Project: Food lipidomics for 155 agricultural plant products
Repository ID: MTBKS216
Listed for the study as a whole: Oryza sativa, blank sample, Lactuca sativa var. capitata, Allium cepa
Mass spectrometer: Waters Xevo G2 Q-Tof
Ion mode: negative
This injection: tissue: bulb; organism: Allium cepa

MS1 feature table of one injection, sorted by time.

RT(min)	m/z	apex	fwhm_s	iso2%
14.12	162.8340	2.2e2	2	-
14.13	232.7600	4.0e2	3	-
14.13	136.8629	3.6e2	6	-
14.14	178.9792	1.8e2	3	-
14.14	166.9076	2.0e2	4	-
14.15	669.4487	3.0e2	3	-
14.15	141.8649	2.5e2	1	-
14.15	197.8095	1.8e2	2	-
14.16	162.8387	4.4e2	2	-
14.16	221.8396	2.5e2	2	-
14.16	206.9735	2.8e2	2	-
14.16	230.7635	2.5e2	1	-
14.17	127.0475	2.0e2	2	-
14.17	195.8058	2.5e2	2	-
14.18	322.7210	2.6e2	4	-
14.18	341.0553	2.0e2	3	-
14.18	322.7154	3.6e2	2	-
14.19	137.0091	3.8e2	2	-
14.19	178.9749	3.6e2	2	-
14.19	278.7367	3.5e2	3	-
14.19	276.7373	3.1e2	3	-
14.19	184.9203	2.5e2	2	-
14.19	232.7684	6.4e2	2	-
14.19	144.8807	3.2e2	4	-
14.19	182.9513	2.7e2	2	-
14.19	136.8681	1.9e2	2	-
14.20	341.0467	4.0e2	4	-
14.20	124.0488	3.2e2	1	-
14.20	162.8401	3.7e2	1	-
14.20	195.8092	3.4e2	2	-
14.20	255.8207	3.1e2	3	-
14.21	693.4541	3.3e2	2	-
14.22	137.0038	5.7e2	2	-
14.22	261.8934	3.1e2	1	-
14.22	280.7337	2.4e2	2	-
14.22	295.0439	2.2e2	3	-
14.22	143.8629	1.9e2	2	-
14.22	178.9741	2.5e2	1	-
14.23	162.8380	3.4e2	3	-
14.23	187.8553	2.7e2	1	-
14.23	197.8101	1.9e2	2	-
14.23	136.8606	2.9e2	3	-
14.24	671.4717	2.4e2	1	-
14.24	106.0406	2.0e2	4	-
14.24	197.8054	4.0e2	1	-
14.24	232.7598	4.2e2	1	-
14.25	221.8416	4.4e2	3	-
14.25	168.9057	2.2e2	1	-
14.25	182.8340	2.0e2	2	-
14.25	187.8609	3.2e2	1	-
14.25	276.7427	2.6e2	1	-
14.27	320.7057	6.0e2	1	-
14.27	324.7129	2.6e2	2	-
14.27	142.8800	2.0e2	2	-
14.28	219.8450	5.3e2	4	-
14.28	199.8061	3.9e2	2	-
14.28	276.7404	3.1e2	1	-
14.28	160.8421	2.6e2	2	-
14.29	162.8333	3.2e2	2	-
14.29	174.9569	3.2e2	4	-
14.29	256.9522	2.5e2	1	-
14.30	206.9686	5.0e2	2	-
14.30	169.8799	1.9e2	1	-
14.30	320.7117	3.7e2	4	-
14.30	221.8439	1.9e2	2	-
14.31	197.8062	3.9e2	2	-
14.31	136.8614	3.5e2	2	-
14.31	160.8407	3.3e2	3	-
14.31	341.0554	2.1e2	2	-
14.31	168.9067	2.1e2	3	-
14.32	252.9928	3.4e2	2	-
14.32	160.8360	3.0e2	2	-
14.32	221.8417	3.2e2	1	-
14.32	150.0645	2.0e2	2	-
14.33	341.0459	3.5e2	5	-
14.33	189.8576	2.1e2	3	-
14.33	199.8072	2.2e2	2	-
14.34	232.7627	3.7e2	2	-
14.34	274.7452	1.8e2	4	-
14.34	169.8327	1.9e2	4	-
14.35	162.8405	3.2e2	5	-
14.35	322.7164	2.8e2	5	-
14.35	102.9485	2.7e2	4	-
14.36	210.9489	6.7e2	3	-
14.36	180.9200	4.6e2	3	-
14.36	255.8268	2.0e2	2	-
14.37	219.8444	4.8e2	3	-
14.37	669.4408	3.4e2	3	-
14.37	276.7391	2.9e2	3	-
14.37	324.7131	2.7e2	1	-
14.38	206.9721	3.0e2	5	-
14.38	234.7614	2.8e2	5	-
14.38	137.0056	2.5e2	1	-
14.38	134.0342	3.6e2	1	-
14.38	164.8326	3.4e2	1	-
14.39	210.9445	6.0e2	2	-
14.39	106.0373	5.0e2	2	-
14.39	160.8366	3.8e2	3	-
14.39	178.9773	2.7e2	3	-
14.39	252.9913	1.8e2	1	-
14.40	195.8083	3.4e2	6	-
14.40	144.8789	2.9e2	3	-
14.40	184.9165	2.4e2	2	-
14.40	142.8800	4.2e2	3	-
14.40	189.8597	2.4e2	1	-
14.41	100.9342	2.3e2	1	-
14.41	255.8234	1.9e2	3	-
14.42	232.7636	2.4e2	2	-
14.42	669.4528	3.5e2	6	-
14.42	197.8054	3.5e2	2	-
14.43	221.8408	3.9e2	3	-
14.43	278.7412	2.4e2	2	-
14.44	164.8386	2.8e2	2	-
14.44	182.9531	3.3e2	2	-
14.45	160.8372	5.3e2	2	-
14.46	106.0455	2.8e2	2	-
14.47	184.9474	2.0e2	2	-
14.47	252.9942	2.5e2	4	-
14.47	278.7366	2.1e2	1	-
14.47	671.4632	3.0e2	2	-
